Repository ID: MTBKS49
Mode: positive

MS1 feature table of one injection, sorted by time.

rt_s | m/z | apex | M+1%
961 | 832.517 | 5.7e1 | -
961 | 934.623 | 5.6e1 | -
961 | 730.470 | 4.3e1 | -
961 | 795.529 | 3.6e1 | -
962 | 780.485 | 8.4e1 | -
962 | 585.433 | 5.9e1 | -
962 | 426.389 | 4.3e1 | -
962 | 706.407 | 4.2e1 | -
962 | 761.396 | 3.7e1 | -
963 | 745.424 | 1.3e2 | 51
963 | 705.389 | 9.7e1 | -
963 | 739.383 | 7.6e1 | -
963 | 335.255 | 6.1e1 | -
963 | 543.367 | 5.9e1 | 45
963 | 835.562 | 5.8e1 | -
963 | 890.577 | 5.6e1 | -
963 | 779.422 | 5.0e1 | -
963 | 895.418 | 4.6e1 | -
963 | 190.957 | 4.2e1 | -
963 | 897.417 | 3.7e1 | -
963 | 786.459 | 8.8e1 | -
963 | 503.332 | 7.4e1 | -
963 | 757.561 | 4.8e1 | -
963 | 954.564 | 4.2e1 | -
964 | 831.490 | 7.2e1 | -
964 | 607.293 | 5.7e1 | -
964 | 800.546 | 5.7e1 | -
965 | 805.498 | 7.0e1 | -
965 | 826.535 | 4.3e1 | -
965 | 620.261 | 7.2e1 | -
965 | 102.074 | 5.6e1 | -
966 | 815.491 | 5.3e1 | -
966 | 650.430 | 3.9e1 | -
966 | 384.360 | 3.6e1 | -
966 | 581.892 | 3.6e1 | -
966 | 765.452 | 3.6e1 | -
966 | 581.407 | 3.6e1 | -
967 | 381.247 | 4.7e1 | -
967 | 383.362 | 1.0e2 | 26
967 | 846.516 | 4.5e1 | -
968 | 817.477 | 1.3e2 | 52
968 | 737.411 | 7.1e1 | -
968 | 777.440 | 6.9e1 | -
969 | 149.022 | 5.9e1 | -
969 | 783.478 | 5.7e1 | -
969 | 772.468 | 4.6e1 | -
969 | 815.504 | 4.0e1 | -
969 | 316.196 | 3.7e1 | -
969 | 336.322 | 1.4e2 | 24
969 | 181.121 | 7.9e1 | -
969 | 142.098 | 3.5e1 | -
970 | 653.293 | 7.9e1 | -
970 | 102.079 | 7.2e1 | -
970 | 108.906 | 8.8e1 | -
970 | 721.444 | 5.6e1 | -
970 | 317.206 | 5.0e1 | -
970 | 616.428 | 4.4e1 | -
970 | 557.405 | 3.8e1 | 51
971 | 409.379 | 9.9e1 | -
971 | 102.128 | 9.1e1 | -
971 | 535.387 | 4.4e1 | -
971 | 570.507 | 1.0e2 | 39
971 | 817.490 | 7.7e1 | -
971 | 599.409 | 7.2e1 | -
971 | 617.410 | 5.8e1 | -
971 | 567.416 | 4.5e1 | -
971 | 315.191 | 3.7e1 | -
972 | 106.906 | 9.2e1 | -
972 | 583.416 | 8.7e1 | -
972 | 584.418 | 8.0e1 | -
972 | 812.535 | 6.8e1 | 51
972 | 585.428 | 4.9e1 | 55
972 | 383.249 | 4.8e1 | -
972 | 826.562 | 4.7e1 | -
972 | 615.393 | 4.6e1 | -
972 | 571.506 | 4.5e1 | -
972 | 568.411 | 4.0e1 | -
972 | 831.510 | 6.0e1 | -
972 | 144.982 | 5.6e1 | -
972 | 782.553 | 3.5e1 | -
973 | 142.097 | 4.4e1 | -
974 | 717.560 | 9.1e1 | -
974 | 434.327 | 5.9e1 | -
974 | 554.509 | 1.1e2 | 41
974 | 102.074 | 5.3e1 | -
975 | 513.375 | 3.9e1 | -
975 | 964.717 | 3.9e1 | -
976 | 257.128 | 8.3e1 | -
976 | 661.271 | 5.9e1 | -
976 | 1321.482 | 4.1e1 | -
977 | 1279.567 | 1.0e2 | -
977 | 389.132 | 8.7e1 | -
977 | 1218.594 | 7.8e1 | -
977 | 283.143 | 5.3e1 | -
977 | 273.126 | 4.8e1 | -
977 | 1319.500 | 4.1e1 | -
977 | 328.134 | 3.8e1 | -
977 | 1307.564 | 3.5e1 | -
977 | 1230.569 | 1.5e2 | 48
977 | 1245.566 | 1.3e2 | -
977 | 728.288 | 1.1e2 | -
977 | 707.291 | 8.8e1 | 56
977 | 1252.537 | 5.3e1 | 69
978 | 625.291 | 1.5e2 | 44
978 | 662.295 | 1.2e2 | -
978 | 711.274 | 9.3e1 | -
978 | 1247.569 | 8.6e1 | 68
978 | 596.246 | 8.2e1 | -
978 | 729.279 | 8.1e1 | -
978 | 612.947 | 8.1e1 | -
978 | 1217.056 | 7.0e1 | -
978 | 613.947 | 6.0e1 | -
978 | 644.275 | 4.8e1 | -
978 | 717.274 | 1.2e2 | -
978 | 682.319 | 9.8e1 | -
978 | 1227.544 | 9.2e1 | 89
978 | 663.297 | 8.8e1 | -
978 | 1280.566 | 6.4e1 | -
978 | 749.174 | 6.0e1 | -
978 | 1260.553 | 5.4e1 | -
978 | 740.288 | 5.4e1 | -
978 | 1243.552 | 4.9e1 | 106
978 | 1295.551 | 4.8e1 | 96
978 | 1277.550 | 4.2e1 | 112
978 | 614.954 | 3.8e1 | -
979 | 1261.557 | 1.2e2 | 85
979 | 595.255 | 1.2e2 | -
979 | 698.312 | 1.2e2 | -
979 | 710.295 | 1.0e2 | -
979 | 700.281 | 7.5e1 | -
979 | 733.263 | 5.6e1 | 52
979 | 881.616 | 5.4e1 | -
979 | 719.286 | 5.0e1 | -
979 | 727.279 | 4.4e1 | -
979 | 1277.563 | 4.0e1 | -
979 | 611.364 | 1.4e2 | -
979 | 1246.561 | 1.3e2 | -
979 | 714.299 | 1.1e2 | -
979 | 721.274 | 8.5e1 | 54
979 | 677.274 | 7.0e1 | -
979 | 650.291 | 6.6e1 | -
979 | 723.284 | 5.8e1 | -
979 | 724.295 | 5.6e1 | -
979 | 597.249 | 4.1e1 | -
979 | 726.292 | 4.1e1 | -
979 | 751.289 | 3.9e1 | -
980 | 1231.580 | 8.6e1 | -
980 | 706.275 | 8.6e1 | -
980 | 713.182 | 7.1e1 | -
980 | 744.284 | 6.7e1 | -
980 | 751.173 | 6.6e1 | -
980 | 745.275 | 5.4e1 | -
980 | 283.140 | 4.5e1 | -
980 | 731.281 | 4.0e1 | -
980 | 643.289 | 8.8e1 | -
980 | 627.287 | 5.3e1 | -
980 | 614.452 | 4.8e1 | -
980 | 704.280 | 4.6e1 | -
980 | 320.137 | 4.1e1 | -
981 | 670.267 | 7.9e1 | -
981 | 581.239 | 6.1e1 | -
981 | 283.147 | 4.5e1 | -
981 | 557.420 | 4.1e1 | -
981 | 876.658 | 6.6e1 | -
982 | 567.437 | 1.5e2 | 51
982 | 307.224 | 1.2e2 | -
982 | 103.957 | 5.0e1 | -
982 | 955.620 | 3.7e1 | -
983 | 335.256 | 1.5e2 | 29
983 | 541.385 | 1.3e2 | -
983 | 367.329 | 9.3e1 | -
983 | 554.506 | 8.6e1 | 48
983 | 461.322 | 8.4e1 | -
983 | 954.600 | 6.8e1 | -
983 | 1015.453 | 6.7e1 | 56
983 | 952.590 | 4.9e1 | -
983 | 837.597 | 4.8e1 | -
983 | 729.494 | 4.8e1 | -
983 | 111.017 | 4.1e1 | -
983 | 832.632 | 1.1e2 | 61
983 | 501.354 | 9.7e1 | -
983 | 717.262 | 4.9e1 | -
983 | 502.364 | 3.6e1 | -
984 | 788.609 | 1.3e2 | -
984 | 860.494 | 1.0e2 | 46
984 | 144.982 | 6.3e1 | -
984 | 854.483 | 6.3e1 | -
984 | 793.564 | 5.3e1 | -
984 | 809.540 | 3.7e1 | -
984 | 894.506 | 3.6e1 | 50
984 | 716.565 | 1.5e2 | 44
984 | 900.524 | 1.3e2 | 48
984 | 820.468 | 9.4e1 | -
984 | 905.489 | 9.3e1 | 39
984 | 865.453 | 7.4e1 | -
984 | 717.565 | 6.7e1 | -
984 | 825.428 | 5.9e1 | -
984 | 821.455 | 4.3e1 | -
984 | 629.472 | 4.2e1 | -
985 | 826.554 | 6.1e1 | -
985 | 969.582 | 3.8e1 | 93
985 | 744.582 | 1.2e2 | 64
985 | 637.274 | 1.2e2 | -
985 | 650.263 | 4.1e1 | -
985 | 507.404 | 3.6e1 | -
986 | 607.880 | 3.5e1 | -
986 | 964.624 | 8.4e1 | 55
986 | 969.565 | 4.6e1 | 64
986 | 865.464 | 3.9e1 | -
986 | 229.142 | 3.5e1 | -
987 | 749.526 | 7.4e1 | -
987 | 611.458 | 4.5e1 | -
987 | 589.483 | 3.7e1 | -
988 | 700.558 | 1.4e2 | 48
988 | 705.512 | 4.4e1 | -
989 | 108.906 | 1.1e2 | -
989 | 611.481 | 5.4e1 | -
990 | 656.526 | 1.2e2 | 50
991 | 579.256 | 1.2e2 | 50
991 | 589.473 | 4.6e1 | -
991 | 188.958 | 3.7e1 | -
992 | 612.503 | 1.0e2 | -
992 | 106.906 | 9.5e1 | -
992 | 613.487 | 9.1e1 | 33
992 | 623.276 | 5.7e1 | -
993 | 102.077 | 7.6e1 | -
993 | 637.292 | 6.3e1 | -
993 | 568.474 | 9.1e1 | -
994 | 762.513 | 6.5e1 | 45
994 | 583.431 | 5.0e1 | -
994 | 437.145 | 6.1e1 | -
994 | 435.145 | 6.0e1 | -
996 | 639.273 | 8.4e1 | -
996 | 524.448 | 6.3e1 | -
996 | 529.402 | 4.5e1 | 30
996 | 885.550 | 3.5e1 | -
997 | 611.459 | 4.8e1 | -
997 | 480.422 | 4.1e1 | -
998 | 814.556 | 8.0e1 | 49
999 | 377.215 | 1.2e2 | 26
999 | 750.510 | 1.4e2 | -
999 | 571.437 | 8.9e1 | -
1000 | 571.431 | 1.1e2 | -
1000 | 167.033 | 8.1e1 | 12
1000 | 261.143 | 3.8e1 | -
1001 | 840.583 | 7.9e1 | 57
1001 | 651.273 | 5.4e1 | -
1002 | 129.053 | 7.5e1 | -
1002 | 111.044 | 4.7e1 | -
1002 | 188.960 | 3.6e1 | -
1003 | 609.294 | 1.0e2 | -
1004 | 585.447 | 3.8e1 | -
1004 | 762.513 | 3.9e1 | -
1005 | 621.270 | 5.3e1 | -
1005 | 431.345 | 5.2e1 | -
1006 | 431.351 | 5.2e1 | -
1006 | 190.960 | 3.9e1 | -
1012 | 759.441 | 3.8e1 | -
1013 | 559.430 | 9.9e1 | 39
1013 | 190.956 | 4.5e1 | -
1014 | 739.517 | 7.6e1 | -
1014 | 371.316 | 7.4e1 | -
1014 | 621.262 | 4.4e1 | -
1014 | 190.960 | 3.6e1 | -
1015 | 720.418 | 8.1e1 | 46
1015 | 760.439 | 6.5e1 | -
1015 | 610.188 | 6.2e1 | -
1016 | 658.416 | 1.2e2 | -
1016 | 605.366 | 4.7e1 | -
1017 | 501.354 | 1.4e2 | 46
1017 | 778.543 | 1.0e2 | 58
1017 | 808.550 | 4.1e1 | -
1017 | 621.274 | 4.0e1 | 61
1017 | 543.400 | 3.6e1 | -
1017 | 729.488 | 1.2e2 | 59
1017 | 831.564 | 1.1e2 | 53
1017 | 826.548 | 1.0e2 | -
1017 | 847.564 | 8.9e1 | -
1017 | 583.432 | 5.3e1 | -
1017 | 515.372 | 4.9e1 | 48
1017 | 503.369 | 3.8e1 | -
1018 | 834.572 | 1.1e2 | 63
1018 | 461.319 | 9.6e1 | -
1018 | 233.187 | 6.6e1 | -
1018 | 848.573 | 1.1e2 | 57
1018 | 748.492 | 4.3e1 | -
1019 | 827.550 | 5.3e1 | -
1019 | 336.259 | 1.5e2 | -
1020 | 1084.837 | 8.1e1 | 70
1020 | 337.267 | 6.7e1 | -
1020 | 926.581 | 6.2e1 | -
1020 | 475.335 | 4.8e1 | -
1020 | 771.493 | 6.8e1 | 70
1020 | 767.545 | 6.2e1 | -
1020 | 502.355 | 5.1e1 | -
1020 | 811.534 | 4.4e1 | 47
1020 | 815.505 | 3.5e1 | -
1021 | 810.536 | 8.0e1 | 42
1021 | 321.311 | 5.3e1 | -
1021 | 698.443 | 1.5e2 | -
1021 | 541.384 | 1.4e2 | 43
1021 | 760.446 | 4.8e1 | 59
1021 | 312.323 | 4.5e1 | -
1022 | 952.593 | 1.1e2 | 64
1022 | 743.433 | 5.4e1 | -
1022 | 800.477 | 5.2e1 | 53
1022 | 645.392 | 4.6e1 | 47
1022 | 692.419 | 4.4e1 | -
1022 | 732.441 | 3.8e1 | -
1022 | 228.191 | 3.5e1 | -
1022 | 674.418 | 3.5e1 | -
1022 | 658.412 | 1.1e2 | -
1022 | 720.412 | 6.5e1 | 57
1022 | 103.958 | 4.0e1 | -
1023 | 611.178 | 4.8e1 | -
1023 | 606.281 | 1.4e2 | -
1023 | 610.188 | 6.2e1 | -
1025 | 960.567 | 9.0e1 | 41
1026 | 517.294 | 1.4e2 | 40
1026 | 103.956 | 4.8e1 | -
1027 | 569.421 | 7.6e1 | 54
1027 | 188.959 | 4.6e1 | -
1028 | 929.566 | 7.5e1 | -
1028 | 1044.498 | 4.2e1 | -
1028 | 391.280 | 1.2e2 | -
1028 | 1045.494 | 7.7e1 | 55
1028 | 957.606 | 5.7e1 | -
1028 | 757.515 | 3.7e1 | -
1028 | 792.561 | 3.6e1 | -
1029 | 111.117 | 8.2e1 | -
1029 | 853.416 | 6.8e1 | -
1029 | 975.543 | 1.1e2 | 70
1029 | 419.313 | 1.1e2 | -
1029 | 1043.490 | 7.0e1 | -
1029 | 1045.482 | 6.2e1 | 69
1029 | 142.096 | 5.7e1 | -
1029 | 980.625 | 4.9e1 | -
1029 | 933.533 | 4.1e1 | 73
1029 | 249.254 | 3.5e1 | -
1030 | 595.468 | 9.5e1 | 54
1030 | 267.267 | 7.7e1 | -
1030 | 102.074 | 7.5e1 | -
1030 | 291.303 | 5.1e1 | -
1030 | 621.270 | 4.7e1 | -
1030 | 392.289 | 4.0e1 | -
1030 | 149.023 | 3.6e1 | -
1031 | 982.642 | 4.9e1 | -
1031 | 234.960 | 4.1e1 | -
1032 | 960.574 | 9.5e1 | -
1032 | 489.352 | 5.6e1 | -
1033 | 957.608 | 5.5e1 | -
1033 | 929.575 | 7.5e1 | -
1033 | 848.497 | 6.9e1 | -
1035 | 234.963 | 3.9e1 | -
1036 | 928.564 | 1.2e2 | -
1036 | 188.956 | 4.7e1 | -
1036 | 419.315 | 4.5e1 | -
1036 | 980.629 | 3.5e1 | -
1037 | 108.906 | 9.7e1 | -
1037 | 327.247 | 6.1e1 | -
1038 | 529.385 | 5.6e1 | -
1038 | 889.533 | 4.5e1 | -
1039 | 102.079 | 7.4e1 | -
1039 | 585.452 | 6.2e1 | -
1039 | 236.963 | 4.3e1 | -
1040 | 848.499 | 7.9e1 | -
1041 | 888.528 | 8.3e1 | 46
1041 | 933.531 | 4.0e1 | 56
1041 | 489.349 | 5.2e1 | -
1042 | 765.539 | 7.4e1 | -
1043 | 529.392 | 5.4e1 | -
1043 | 763.516 | 1.5e2 | -
1043 | 106.906 | 1.0e2 | -
1043 | 190.958 | 4.6e1 | -
1043 | 561.443 | 4.2e1 | -
1043 | 849.499 | 4.1e1 | -
1043 | 708.509 | 3.5e1 | 27
1044 | 860.667 | 3.7e1 | -
1044 | 234.961 | 3.5e1 | -
1046 | 309.235 | 1.3e2 | -
1046 | 700.463 | 6.2e1 | -
1046 | 722.425 | 5.4e1 | -
1046 | 501.353 | 4.7e1 | -
1046 | 336.261 | 4.4e1 | -
1046 | 660.430 | 3.9e1 | -
1046 | 461.316 | 3.6e1 | -
1046 | 855.414 | 1.1e2 | 56
1046 | 463.332 | 4.2e1 | -
1046 | 658.417 | 3.9e1 | -
1046 | 772.623 | 3.5e1 | -
1047 | 720.422 | 5.5e1 | -
1047 | 503.366 | 5.2e1 | 35
1047 | 699.450 | 4.2e1 | -
1047 | 569.436 | 1.3e2 | -
1048 | 337.267 | 6.3e1 | -
1048 | 728.594 | 4.4e1 | -
1048 | 103.957 | 5.0e1 | -
1048 | 849.517 | 4.9e1 | -
1049 | 838.564 | 4.8e1 | 64
1049 | 713.456 | 4.1e1 | 74
